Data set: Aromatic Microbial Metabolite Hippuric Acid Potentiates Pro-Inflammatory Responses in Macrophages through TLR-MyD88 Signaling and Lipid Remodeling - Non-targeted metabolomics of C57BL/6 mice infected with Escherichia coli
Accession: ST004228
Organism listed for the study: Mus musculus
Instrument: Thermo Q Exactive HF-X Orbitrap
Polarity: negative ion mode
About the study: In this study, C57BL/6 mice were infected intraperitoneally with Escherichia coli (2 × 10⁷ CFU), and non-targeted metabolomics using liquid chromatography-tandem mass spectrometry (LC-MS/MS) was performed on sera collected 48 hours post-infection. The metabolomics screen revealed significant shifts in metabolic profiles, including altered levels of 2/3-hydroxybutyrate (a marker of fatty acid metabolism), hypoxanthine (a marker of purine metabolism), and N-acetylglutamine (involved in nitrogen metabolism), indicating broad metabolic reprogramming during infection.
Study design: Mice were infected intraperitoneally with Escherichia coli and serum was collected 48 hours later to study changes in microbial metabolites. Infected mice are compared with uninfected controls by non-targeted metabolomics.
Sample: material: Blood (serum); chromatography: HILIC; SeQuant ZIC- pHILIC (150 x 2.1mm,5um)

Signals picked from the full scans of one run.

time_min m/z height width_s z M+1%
16.23 456.8349 8.4e5 12 - -
16.23 587.7986 4.3e5 9 - -
16.23 100.9940 1.8e5 10 - -
16.23 174.9515 1.8e5 10 - -
16.23 149.0971 1.7e5 14 - -
16.23 129.0194 1.1e5 11 - -
16.23 372.8781 1.0e5 11 - -
16.23 278.8998 9.4e4 10 - -
16.25 408.8552 1.2e6 11 - -
16.25 355.8730 1.1e6 12 - -
16.25 693.7627 3.3e5 11 - -
16.25 256.9180 2.6e5 18 - -
16.25 746.7450 2.4e5 4 - -
16.25 352.8685 2.0e5 9 - -
16.25 302.8907 1.9e5 9 - -
16.27 121.0295 4.4e6 9 - -
16.27 310.8778 3.0e6 12 1 6
16.27 160.9494 2.8e6 4 - -
16.27 350.8703 2.3e6 12 - -
16.27 375.8693 8.4e5 12 - -
16.27 620.7844 4.6e5 11 - -
16.27 673.7667 4.3e5 10 - -
16.27 640.7805 4.3e5 10 - -
16.27 726.7491 3.5e5 7 - -
16.27 567.8018 3.5e5 7 - -
16.27 288.8958 3.1e5 12 - -
16.27 461.8375 2.6e5 10 - -
16.27 613.7801 2.1e5 7 - -
16.27 500.8245 2.0e5 15 - -
16.27 754.7346 1.8e5 9 - -
16.27 832.7137 1.6e5 8 - -
16.27 719.7451 1.3e5 10 - -
16.27 105.9359 1.3e5 14 - -
16.27 631.7748 1.3e5 6 - -
16.27 100.9885 1.0e5 11 - -
16.29 94.9806 5.3e6 3 - -
16.29 93.0346 5.1e6 18 - -
16.29 522.8066 5.8e5 13 - -
16.29 487.8191 4.0e5 9 - -
16.29 562.7991 3.5e5 13 - -
